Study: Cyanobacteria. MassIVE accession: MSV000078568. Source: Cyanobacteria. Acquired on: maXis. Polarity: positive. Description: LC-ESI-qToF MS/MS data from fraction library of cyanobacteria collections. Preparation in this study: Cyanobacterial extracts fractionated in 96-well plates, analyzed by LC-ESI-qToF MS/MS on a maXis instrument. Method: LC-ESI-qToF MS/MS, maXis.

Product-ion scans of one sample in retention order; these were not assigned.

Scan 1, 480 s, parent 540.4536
133.0813;49.7
152.0251;41.1
168.0597;28.5
171.0533;25.2
177.1071;31.1
179.1326;23.2
188.0833;23.8
209.1157;25.8
239.1346;27.8
273.1855;23.2
283.2745;25.8
289.2113;30.5
290.2310;32.4
327.1972;100.0
328.2055;21.9
330.1482;27.1
335.1906;23.2
339.2220;25.2
364.2240;34.4
367.2043;31.8
381.1954;26.5
384.2286;25.8
391.1928;26.5
404.1316;27.8
428.8623;41.1
437.2829;23.2
459.2791;25.8
498.4798;25.8
501.7781;23.8
505.3960;25.2
513.7709;25.2
523.4172;23.2
527.2665;23.8
537.4199;23.2
538.2416;55.0
540.4468;41.7

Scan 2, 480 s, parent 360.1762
100.0696;6.6
102.0448;6.9
109.0952;5.7
133.0836;5.7
141.0522;7.6
158.9541;7.2
177.0105;7.2
193.0951;5.8
202.8938;6.4
233.1077;6.4
237.1167;5.8
245.1149;6.9
251.1628;5.8
255.0854;7.3
263.1245;6.2
273.1428;5.7
280.2610;9.1
291.1919;5.7
300.2891;5.4
310.2274;8.4
313.7007;7.3
322.2684;6.2
324.1864;6.2
324.6991;5.4
326.1856;6.4
333.1930;5.7
337.2087;6.9
338.6833;6.0
341.2449;6.4
344.2296;6.4
355.2020;6.8
357.7047;5.8
358.1718;69.8
358.2127;6.8
358.3610;13.0
360.1712;100.0

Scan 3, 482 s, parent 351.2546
105.0241;10.8
113.0600;9.6
113.0769;14.7
124.0479;21.7
148.0883;10.7
149.0934;41.6
161.1047;9.6
165.0875;11.0
168.1967;9.6
193.1164;13.0
194.1230;11.7
207.1356;20.4
208.1427;49.7
209.1453;13.0
218.1981;9.8
223.1255;27.0
235.1292;15.4
237.1434;21.5
249.1414;14.4
258.1669;10.1
263.1586;18.6
269.0719;16.2
270.1913;28.1
271.2385;9.9
277.1766;64.3
292.1574;10.1
294.2075;14.4
295.2801;26.5
297.2176;9.9
313.2906;41.7
331.3015;100.0
333.2382;42.6
334.2422;13.1
348.1818;10.5
349.1827;13.5
349.3073;11.0

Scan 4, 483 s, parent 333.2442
101.0405;44.2
134.8531;48.9
134.9386;45.4
155.0614;55.8
163.0025;54.7
176.9605;48.9
184.1194;41.9
185.1201;58.1
187.1703;54.7
191.1395;51.2
220.9887;46.5
221.1905;54.7
240.2383;53.5
243.2059;48.9
244.1877;40.7
255.0392;41.9
262.9185;40.7
270.9078;41.9
275.1970;84.9
281.7864;58.1
287.0429;41.9
293.2130;62.8
294.0725;67.5
305.0405;60.5
313.2787;41.9
315.1873;46.5
323.1343;44.2
324.7105;45.4
331.1043;55.8
331.1731;43.0
331.2213;100.0
331.2584;39.5

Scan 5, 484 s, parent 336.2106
153.0185;72.6
161.1274;77.4
170.9987;66.1
183.2104;79.0
190.9800;56.5
207.0862;61.3
224.1064;69.3
235.1292;64.5
240.0995;58.1
265.1404;64.5
271.1143;64.5
276.1814;80.6
277.1316;74.2
282.1808;56.5
285.0803;75.8
291.1989;70.9
293.1721;100.0
295.0700;80.6
301.1458;64.5
306.1888;66.1
311.1902;72.6
315.2014;77.4
315.7070;67.7
317.1905;80.6
324.1943;72.6
326.1791;58.1
329.1978;51.6
331.3000;59.7
333.2318;54.8
334.2469;64.5

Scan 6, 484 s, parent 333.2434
105.0710;51.5
109.1017;57.4
121.0940;60.3
135.1075;64.7
139.1583;58.8
143.0070;69.1
155.1060;60.3
156.1066;58.8
158.9996;79.4
168.0934;67.6
215.0494;75.0
216.9948;54.4
223.1480;67.6
237.2153;66.2
241.2760;51.5
248.9786;45.6
267.1568;61.7
282.1975;52.9
293.1721;100.0
310.9191;66.2
311.1847;60.3
312.1904;39.7
324.1861;55.9
331.2076;91.2
331.2674;98.5

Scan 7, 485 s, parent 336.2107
113.0642;51.8
156.0419;50.6
158.9971;74.1
173.1316;60.5
175.0830;77.8
177.1220;43.2
195.1170;50.6
205.1886;43.2
227.1798;46.9
235.1322;98.8
244.1192;55.5
247.1326;90.1
249.2020;53.1
259.0919;44.4
291.1953;44.4
293.1755;100.0
293.2039;66.6
311.1917;76.5
315.1859;53.1
316.1668;58.0
317.1939;54.3
319.2208;35.8
319.2604;46.9
321.3014;49.4
324.1978;49.4
324.6922;40.7
325.2020;55.5
329.1959;43.2
334.1098;51.8
334.1744;48.1
334.2479;43.2

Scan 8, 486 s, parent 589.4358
145.0449;4.5
157.1004;4.4
159.1120;8.7
167.1425;4.5
169.0987;3.9
175.1541;5.2
211.0692;4.1
216.0867;5.9
219.0549;4.2
249.1499;4.4
249.1800;3.9
253.1910;4.1
259.0406;3.9
262.9281;5.6
290.1536;4.3
291.1512;3.9
295.2306;4.8
308.1945;3.9
325.2235;4.5
331.2238;4.8
335.7271;4.1
336.2108;3.9
393.3516;6.7
394.3575;4.8
396.3676;5.2
409.3265;4.7
411.3599;23.1
412.3612;5.0
413.3714;4.3
427.3558;4.3
495.2464;3.9
533.3650;3.9
555.2665;4.4
571.2989;4.2
586.2961;4.3
589.4273;100.0

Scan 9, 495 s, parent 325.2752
97.0626;29.2
107.0816;23.4
147.1107;32.1
163.1090;27.7
163.1395;25.6
179.1425;55.5
189.1713;33.6
194.1282;33.6
198.0945;35.8
203.1776;29.9
222.1616;29.2
243.1993;29.2
263.1989;36.5
277.2156;100.0
279.2690;35.0
280.2278;33.6
285.1706;35.8
285.2748;26.3
289.2521;34.3
311.2556;27.0
313.1935;36.5
323.2541;25.6

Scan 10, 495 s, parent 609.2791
245.1182;23.0
280.0879;24.1
285.1740;27.8
291.1936;23.0
325.2698;23.0
384.2249;29.9
393.2033;25.1
408.2234;22.5
411.1643;22.5
411.3572;29.9
412.3552;24.1
442.2502;24.1
445.6597;21.9
458.2817;24.6
493.2236;28.9
503.2820;31.0
504.2445;33.2
505.2179;27.3
508.2147;25.1
515.2372;30.5
525.2806;23.5
531.2335;35.8
533.2296;23.5
548.2512;27.8
549.2525;27.3
550.2512;100.0
551.2615;28.3
560.2280;23.5
563.2601;23.5
576.4094;22.5
577.2460;41.2
591.2487;24.6
592.2642;29.9
593.2573;27.8
606.3879;22.5
607.4062;25.7

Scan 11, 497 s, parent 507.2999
97.0371;9.0
97.0999;8.3
135.0749;6.8
140.0683;7.2
160.9858;7.7
162.9946;6.2
171.0609;7.7
180.9997;9.0
200.0885;7.0
201.1429;6.5
210.0985;6.8
222.1943;7.2
251.1367;6.7
255.1019;11.5
285.1707;6.3
297.2755;6.5
301.1764;6.7
317.1900;6.3
370.8867;7.0
387.2624;8.0
391.2519;10.7
410.7125;6.5
433.2015;7.5
452.0778;6.5
466.2213;7.2
469.2460;6.3
488.8221;6.8
490.3497;6.3
493.3642;7.3
495.2548;9.1
498.0359;9.3
505.2085;6.3
505.2532;14.3
505.3491;100.0
505.7902;6.3
507.2970;11.8

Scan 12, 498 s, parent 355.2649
99.0593;10.6
101.0381;10.0
103.0527;10.2
105.0668;12.3
117.0692;10.6
129.0709;10.6
135.1235;11.6
144.1349;9.7
179.0182;12.0
208.1068;10.9
220.0130;9.7
222.1972;10.4
254.2955;11.6
263.0601;10.0
287.2004;12.7
288.9224;24.1
290.2821;10.4
295.2269;12.3
295.2987;10.9
296.2811;13.2
308.2117;9.7
313.2908;35.0
314.2949;13.4
315.1833;10.2
317.2503;10.0
321.2333;9.7
322.9014;9.7
325.7079;12.7
331.3007;100.0
332.3052;39.8
333.1896;13.7
341.2635;9.7
350.3126;11.1
352.2450;10.6
353.2132;18.5
353.2659;24.5

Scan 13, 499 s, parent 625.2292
136.0878;48.7
155.1009;44.3
179.0689;47.8
189.0893;39.1
191.1036;40.0
220.9344;43.5
226.9519;69.6
243.0536;38.3
256.1017;38.3
280.2646;38.3
299.1420;42.6
300.1894;40.9
313.2700;57.4
314.2169;58.2
339.7321;46.9
345.2397;58.2
351.2224;48.7
379.1816;40.0
386.7379;49.6
415.2493;56.5
424.8904;46.1
447.2496;38.3
472.4941;40.0
485.2748;48.7
485.3433;40.0
502.2336;45.2
509.1992;100.0
510.1968;52.2
510.2362;41.7
526.1252;39.1
575.0773;44.3
622.2079;86.9
622.7069;71.3
623.2057;98.2
623.2648;82.6
623.7088;39.1

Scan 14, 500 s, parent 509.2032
103.0568;9.1
107.0462;9.5
117.0682;7.3
133.0657;7.7
135.0784;73.3
136.0818;11.7
183.0733;10.6
184.0950;8.2
195.0779;9.8
211.1084;22.7
217.0737;7.3
240.0252;6.4
244.1346;10.7
251.1412;63.2
252.1437;37.2
255.0996;50.9
256.1044;20.3
257.1143;8.3
261.0819;8.6
288.1464;6.6
295.1303;100.0
296.1373;20.8
314.1313;6.7
315.0704;6.3
330.1018;6.4
340.7822;7.3
348.1064;9.4
362.1269;6.7
396.0622;7.3
437.0629;8.2
465.2030;16.9
466.2069;15.6
495.7367;10.1
506.3997;9.7
507.2486;9.3
507.3521;15.7

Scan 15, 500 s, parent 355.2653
97.0430;7.7
99.0612;8.3
103.0346;8.3
111.1170;10.2
128.1117;13.4
129.0710;13.8
131.0855;7.1
141.1091;7.3
145.0851;7.5
164.1096;7.7
175.1487;8.5
194.9918;8.3
197.0818;9.2
223.1656;9.8
252.2684;7.3
257.1284;10.0
265.2503;8.1
273.0379;9.1
275.1963;10.0
278.8802;7.5
288.9188;7.3
295.2809;19.1
311.2785;7.3
313.2007;7.3
313.2888;45.3
314.2926;12.6
331.3003;100.0
332.3039;27.2
332.3583;7.3
336.2741;8.9
338.8119;8.7
349.1316;9.2
349.3022;11.2
350.3217;8.5
353.2138;21.1
353.2710;8.7

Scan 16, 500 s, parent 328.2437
115.0815;73.3
141.1280;91.7
154.1233;60.0
184.1679;75.0
209.1130;85.0
227.0357;70.0
259.1750;75.0
268.7791;70.0
285.2582;63.3
286.3033;83.3
292.2626;83.3
293.2775;71.7
295.1997;96.7
299.1868;100.0
309.2715;81.6
313.2654;73.3
321.0908;75.0
325.2413;61.7
325.2808;60.0
326.2820;70.0

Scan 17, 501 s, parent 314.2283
65.0103;64.3
72.0333;60.0
100.9742;55.7
121.1006;64.3
135.0566;51.5
140.9556;55.7
147.1134;84.3
154.8211;60.0
155.1036;100.0
177.1645;72.9
181.0455;71.5
193.1592;64.3
196.2085;80.0
211.1734;62.9
214.9123;62.9
215.0203;60.0
224.1005;60.0
230.1778;51.5
240.1982;52.9
240.2353;62.9
248.8943;61.4
251.1950;74.3
278.2396;52.9
282.2545;55.7
290.1165;65.7
298.0762;57.2
301.1596;85.8
312.1734;68.6
312.3707;94.3

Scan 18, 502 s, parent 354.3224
99.0654;5.9
113.0750;11.0
123.0776;4.6
131.0863;6.2
147.0819;7.2
153.1120;4.3
165.0953;7.5
169.1349;4.9
173.8315;5.3
175.0987;4.1
214.0347;4.3
222.9190;4.2
242.0803;4.8
249.1768;4.2
271.2347;8.3
272.2561;4.5
281.1518;4.0
295.2827;10.3
312.1379;4.1
313.2891;38.9
314.2943;10.3
315.8164;4.1
325.2019;4.5
331.3024;100.0
331.3867;4.4
332.3036;32.5
333.1790;4.2
333.2043;4.1
333.2993;5.7
334.2850;5.3
337.2568;5.1
349.1330;5.0
349.3141;4.2
350.3187;10.1
352.2099;8.8
352.3960;4.2

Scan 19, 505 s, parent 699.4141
113.0576;7.8
134.0980;8.8
176.0372;10.4
186.1501;7.8
221.1391;7.9
275.2040;10.9
319.2312;8.1
334.9026;7.9
338.2108;9.2
345.2440;8.6
347.2382;7.9
357.2417;7.8
379.2702;7.9
387.3075;10.4
389.2386;8.6
389.2896;10.9
390.1894;9.2
394.2495;8.5
400.3210;17.5
401.3150;15.9
423.2174;8.1
430.9080;8.6
437.1663;11.6
519.4074;9.3
520.7056;8.5
537.2629;9.2
566.8848;8.8
631.4142;100.0
632.4177;41.8
633.4107;19.2
634.9020;8.6
653.3892;17.6
695.4579;11.5
697.3873;9.5
697.5403;8.5
699.4081;13.4

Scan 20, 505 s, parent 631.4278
107.0839;5.1
130.0586;5.7
142.1275;5.0
157.1008;6.7
201.0375;5.7
203.0507;100.0
204.0565;7.6
205.0629;5.1
223.0911;5.4
231.1688;5.2
299.1177;5.5
301.3007;6.3
321.2341;8.7
322.1971;4.9
349.2760;5.9
353.2094;5.3
362.9306;5.6
393.3574;5.5
394.3552;6.8
395.1471;7.6
411.3586;15.9
412.3657;7.0
419.3164;5.2
424.8913;5.6
430.9145;5.7
451.3670;5.6
485.1412;5.2
542.4011;5.2
550.1046;4.9
578.3511;5.3
585.3221;5.3
613.4076;42.7
614.4011;23.0
615.4164;8.9
628.3660;7.1
629.4103;7.1

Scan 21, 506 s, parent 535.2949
53.0632;32.8
158.9592;21.3
169.0881;21.9
183.0620;26.0
195.0889;22.4
195.1278;22.4
199.0560;33.3
204.0893;29.2
208.1268;22.9
233.1542;25.0
236.1768;28.1
239.1470;25.0
241.0637;20.8
242.1451;22.9
247.9025;29.2
251.2008;22.9
264.9876;21.9
271.1957;22.9
296.0833;34.4
299.1693;22.4
315.2216;35.9
341.2040;81.3
350.6628;25.5
359.2198;29.2
371.2470;24.5
391.9216;21.3
392.2211;24.0
435.1963;24.5
459.3774;24.0
463.1991;22.4
491.2894;23.4
517.2783;100.0
518.3016;25.0
523.7170;26.6
532.3199;24.5
533.2617;22.9

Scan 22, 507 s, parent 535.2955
109.1058;27.4
179.1090;29.2
181.0427;31.5
189.1278;30.4
199.0575;64.3
221.1899;27.4
235.1292;27.4
241.0646;44.0
256.0573;26.8
259.1976;30.4
294.0880;32.2
296.0931;31.5
301.1180;30.4
301.7089;31.0
328.2204;28.0
333.2577;33.9
341.2022;45.8
345.1910;28.0
356.9078;28.0
360.2815;28.6
375.1772;28.0
384.7406;35.1
388.2427;34.5
392.7383;27.4
480.1440;29.2
504.3236;35.7
517.2781;100.0
518.2805;45.8
520.1346;31.5
520.4252;29.8
522.8300;35.1
532.3385;46.4
533.1919;29.8
533.2759;63.1
533.3359;30.4
533.3706;60.7

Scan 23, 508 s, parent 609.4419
95.1156;6.8
111.0814;5.8
157.1027;5.6
159.1178;8.7
160.1133;5.6
167.1065;5.7
173.0414;8.6
189.1222;5.7
191.0564;17.2
200.1028;5.4
226.9519;5.1
239.2428;5.2
253.1918;7.7
267.2446;5.1
269.2461;5.1
277.2375;5.7
313.2784;5.4
322.2226;5.9
327.3052;5.1
349.2619;5.7
353.3184;5.1
353.6776;6.2
379.3370;5.4
393.3494;25.2
394.3509;9.4
395.9714;5.2
401.2327;5.8
403.6523;6.0
405.2334;5.7
411.3604;100.0
412.3633;26.7
413.3674;6.6
429.3701;28.8
447.3803;16.4
561.2437;6.5
607.3912;7.0

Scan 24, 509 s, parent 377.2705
125.0974;3.3
156.1364;3.8
165.0881;3.2
174.9355;5.1
202.1295;3.3
234.1518;3.3
237.1416;4.4
247.1637;7.0
248.1735;48.6
249.1722;9.6
250.1927;4.2
261.1786;7.0
262.1906;4.1
263.1617;5.0
277.1779;6.8
277.2141;11.9
278.1791;5.0
278.2227;4.6
280.1559;5.1
288.1703;10.6
289.1752;100.0
290.1790;10.0
303.1939;4.7
303.2285;3.9
306.1738;5.3
317.2098;5.0
325.2128;4.2
335.2145;3.9
336.2544;3.6
336.2853;3.3
337.1878;3.5
354.7639;3.6
359.2555;16.1
360.2601;10.6
373.3367;3.2
375.2451;11.9

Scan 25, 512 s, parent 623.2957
175.1461;47.2
191.1394;41.5
207.0889;39.6
216.9184;40.6
292.2661;63.2
312.1661;41.5
313.1797;44.3
327.2438;48.1
347.2611;46.2
350.1900;40.6
366.2623;47.2
392.7539;42.4
456.2563;38.7
459.2028;60.4
460.2416;50.0
476.2350;52.8
478.2297;45.3
479.2937;42.4
485.2318;69.8
486.1945;40.6
489.2214;76.4
494.2369;44.3
503.2440;51.9
507.4190;38.7
513.8484;52.8
522.2520;78.3
531.2319;50.9
550.2579;100.0
551.2609;64.1
552.2478;50.0
559.2307;81.1
569.8154;48.1
577.2446;54.7
582.3170;40.6
621.3987;65.1
621.4374;68.8

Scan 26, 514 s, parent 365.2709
149.0916;18.4
158.9624;5.7
179.1044;3.4
193.0786;4.3
193.1169;8.5
208.1395;3.2
221.1461;7.5
222.1574;14.1
223.1594;3.7
237.1462;4.4
249.1530;3.1
251.1573;7.2
260.2077;4.4
262.1516;4.7
263.1601;100.0
264.1632;20.0
265.1689;3.4
299.1914;3.1
324.2583;3.1
333.1978;6.3
347.2538;10.0
348.2579;5.7
363.2481;3.8

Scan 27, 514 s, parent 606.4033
143.0806;25.0
163.1547;28.3
170.1198;25.6
174.9379;27.2
202.1689;27.8
203.1748;25.0
257.1218;34.4
263.1668;26.1
277.2206;24.4
305.1722;28.3
339.0316;24.4
359.2500;24.4
361.2333;26.1
365.2567;26.1
411.3722;48.3
429.3904;25.6
447.3792;26.7
459.2026;24.4
485.2202;23.9
515.2333;53.9
531.2336;37.8
532.2374;46.7
532.2787;29.4
533.2618;31.7
554.2579;23.9
559.2297;100.0
560.2360;81.7
568.3952;23.9
569.8429;27.8
575.5162;25.0
591.2546;64.5
592.2584;73.3
603.4067;55.6
604.3832;33.9
604.4608;31.1
604.5208;27.2

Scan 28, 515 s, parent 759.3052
135.0785;48.1
158.9617;65.1
181.0773;50.9
183.2101;53.8
248.0875;45.3
263.1730;63.2
299.1861;41.5
313.2670;61.3
342.1869;41.5
343.2260;46.2
365.2646;100.0
372.2332;40.5
393.2585;65.1
395.2791;40.5
413.7837;56.6
417.1897;47.1
440.7195;47.1
461.3119;42.5
489.2973;44.3
549.2599;47.1
550.8331;44.3
571.0698;40.5
573.0739;40.5
586.5458;55.6
589.8283;45.3
596.2506;44.3
601.4330;77.3
602.2924;46.2
615.3212;50.9
645.3315;61.3
724.7097;54.7
740.5339;45.3
755.3442;58.5
756.7366;47.1
757.4136;67.0
757.5684;63.2

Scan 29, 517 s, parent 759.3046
49.9254;61.0
97.0920;51.6
177.1245;51.6
195.0973;53.7
196.1301;49.5
220.9321;50.5
225.2009;55.8
226.9442;70.5
227.0386;52.6
278.1426;50.5
293.2057;50.5
335.2569;84.2
347.2656;55.8
359.2839;50.5
365.2607;83.2
368.2121;51.6
391.2875;54.8
399.7344;52.6
413.2643;64.2
417.1762;100.0
421.2465;54.8
428.8423;50.5
433.7774;56.8
446.1682;50.5
476.1567;53.7
536.8068;57.9
547.3818;53.7
575.5319;60.0
602.3999;51.6
700.3667;67.4
702.6652;50.5
714.3682;74.8
756.7926;59.0
757.3745;56.8
757.5086;80.0
757.5640;56.8

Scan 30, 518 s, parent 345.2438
109.0994;23.5
137.0553;24.6
147.9254;30.0
151.0770;31.1
152.8091;24.0
155.1045;100.0
156.1055;43.7
173.1210;23.0
175.1249;30.6
201.1463;82.5
207.1002;32.8
208.0924;21.9
216.9769;24.0
229.0765;25.7
235.2052;24.0
237.1782;25.7
243.2087;51.4
261.2160;43.7
265.1724;21.3
267.1102;25.7
274.9387;25.1
279.2286;61.7
280.2212;25.1
286.3079;21.3
298.2200;33.3
310.2663;23.0
314.1700;25.7
324.1938;21.9
325.1945;23.0
327.2769;26.2
333.2006;23.5
333.7021;21.3
334.1946;29.5
337.1359;24.0
340.2385;23.5
341.0981;22.4

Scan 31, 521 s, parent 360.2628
133.0976;83.6
135.0774;69.1
158.9605;65.5
180.9919;76.4
196.0941;70.9
211.0576;87.3
234.1139;63.6
309.2823;65.5
317.2078;67.2
325.2021;70.9
328.2745;74.5
337.1546;85.4
339.1017;72.7
343.2818;80.0
351.7787;90.9
354.7490;94.5
356.0510;80.0
357.2309;67.2
358.2181;100.0
358.3706;63.6

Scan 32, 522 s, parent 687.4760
116.0487;4.6
135.0797;4.9
158.9619;4.7
175.1225;4.3
191.1753;4.3
195.9993;3.9
203.1069;4.0
235.1200;4.2
238.1634;4.1
239.1412;4.2
252.7367;6.6
314.2692;5.7
345.2021;3.9
347.2534;18.9
348.2605;10.6
355.2253;100.0
356.2294;32.5
357.2215;3.9
359.2553;24.6
360.2537;7.0
361.2716;5.4
363.2264;4.0
364.1791;4.0
365.2701;4.3
376.2189;4.1
424.0746;4.7
467.7642;5.2
519.3497;4.5
527.3270;4.7
531.5541;4.8
637.5543;5.2
641.2535;4.6
641.6014;4.0
650.9024;4.3
684.4035;5.9
685.4290;5.9

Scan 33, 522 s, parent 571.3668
103.9499;6.5
140.0637;5.5
191.0680;5.2
220.1167;7.1
222.1857;5.1
237.1264;5.1
247.1295;5.5
248.1286;5.7
271.0847;5.5
271.1994;5.3
299.1250;6.1
320.0932;4.9
329.1442;6.0
339.1933;4.9
359.2543;6.1
370.8718;5.9
386.8517;5.3
387.2516;4.9
397.0851;8.7
397.7359;5.9
401.2280;9.8
403.2366;4.9
442.3261;5.7
491.2636;5.9
491.3034;6.4
493.3658;5.7
494.1840;5.5
506.2162;4.9
522.3113;5.3
523.3535;4.9
540.3665;5.3
540.8502;5.6
551.3339;5.9
569.2349;6.1
569.3483;8.6
571.3591;100.0

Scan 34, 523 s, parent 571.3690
107.0819;29.6
121.1004;28.9
157.0977;31.1
165.0543;28.1
173.0503;27.4
195.0863;33.3
214.0404;32.6
225.0935;34.8
242.1390;42.9
251.1638;37.8
253.1612;33.3
261.1429;34.1
265.2178;28.1
284.3009;60.0
306.6832;30.4
314.3007;34.8
329.8231;30.4
331.1793;30.4
343.1819;28.1
371.1590;28.9
398.7245;27.4
399.2096;28.9
401.2242;100.0
403.2322;31.1
442.1960;30.4
497.3656;32.6
540.3521;53.3
540.8719;27.4
541.3451;28.1
541.8777;34.1
544.1644;31.8
561.0283;33.3
568.2863;33.3
568.4286;30.4
569.2024;31.8
569.2736;35.5

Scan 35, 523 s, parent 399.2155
111.9852;93.8
121.0982;60.0
141.8524;45.0
156.1439;51.3
165.1106;52.5
179.1435;48.7
189.1030;53.8
193.0787;55.0
239.7416;43.8
243.0660;45.0
247.1668;52.5
247.2450;63.8
271.1467;53.8
273.2582;47.5
287.1606;51.3
295.1518;46.3
297.0873;58.7
313.1971;55.0
333.2406;53.8
336.1834;43.8
345.1870;56.2
347.6951;52.5
349.7058;56.2
354.1641;45.0
355.2237;70.0
358.2587;71.3
365.6540;57.5
374.2715;66.3
376.6704;100.0
378.2636;66.3
383.0478;43.8
396.2603;51.3
396.3572;63.8
397.0927;45.0
397.2759;43.8

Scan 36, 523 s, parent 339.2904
107.0840;23.4
108.0894;22.3
121.0960;29.7
147.1173;31.4
151.1101;21.7
158.9593;22.3
179.1381;30.9
185.9821;20.6
189.1288;22.8
193.1230;20.0
215.0638;26.8
215.1747;22.3
229.1730;21.1
241.2046;20.6
247.0823;22.8
252.2336;25.1
259.2180;31.4
260.1372;28.0
261.1976;24.6
263.1119;26.8
277.2144;100.0
278.2134;64.6
279.2276;26.3
295.2219;22.8
296.2193;21.1
297.2344;20.6
317.0626;25.1
317.1653;21.7
319.2550;25.1
325.1823;33.7
328.7685;30.3
337.2077;23.4
337.2813;40.6

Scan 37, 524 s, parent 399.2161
113.0599;90.1
132.0822;80.3
143.0664;60.7
150.0879;68.8
155.1481;60.7
163.1447;68.8
177.1909;91.8
188.0535;77.1
188.0887;88.5
193.0843;63.9
196.7970;57.4
211.1125;60.7
211.1472;67.2
243.0723;62.3
271.1348;86.8
282.1204;70.4
297.2105;70.4
298.3440;67.2
299.2385;57.4
312.2364;80.3
321.2361;55.7
321.3120;60.7
331.2961;60.7
351.3568;95.1
353.2209;95.1
359.2560;52.5
369.2559;44.3
377.2734;75.4
382.3082;72.1
390.2334;100.0
397.1921;60.7
397.3071;57.4

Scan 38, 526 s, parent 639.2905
135.0772;33.3
171.0791;33.3
196.0743;38.2
217.1234;33.3
223.1208;36.1
265.1431;39.6
291.2051;33.3
300.1961;37.5
308.1540;33.3
333.7747;38.9
359.2786;38.2
367.1282;33.3
383.1333;36.1
421.2283;58.3
425.3374;34.0
451.2092;64.6
451.2909;46.5
453.7127;36.8
465.2219;72.2
466.2335;53.5
467.0926;35.4
491.0777;51.4
492.2061;40.3
493.2510;70.1
503.2362;74.3
504.2574;46.5
521.2600;45.1
524.2684;41.7
538.2468;100.0
539.2514;74.3
543.3008;36.8
565.2383;69.5
636.2854;50.7
637.0798;50.7
637.3329;42.4
637.4313;38.2

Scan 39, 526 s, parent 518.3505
148.0319;7.9
194.0755;8.3
216.0750;9.9
217.0824;9.5
223.0763;8.1
255.1754;8.1
266.1715;12.5
276.0817;8.1
281.0514;9.1
293.2227;8.9
299.1831;8.1
313.2216;8.3
332.1948;8.7
359.7330;8.1
362.3160;9.3
378.8985;9.9
392.2389;16.2
395.7415;11.5
397.2869;8.7
442.7484;9.3
443.3517;8.3
481.3211;14.6
493.3104;11.1
494.3249;8.5
499.7918;8.5
503.2999;8.9
507.3490;8.9
507.5149;10.5
507.8827;8.5
515.1120;9.1
515.3488;37.2
515.3840;31.6
515.4509;8.1
516.2997;10.1
516.3825;20.6
518.3431;100.0

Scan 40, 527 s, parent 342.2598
242.2474;1.0
262.2150;0.5
279.2252;0.6
304.9115;0.7
306.2729;0.6
306.6901;0.5
307.2816;0.7
325.2708;1.0
340.2848;1.3
340.3590;0.5
340.3908;1.2
342.2551;100.0
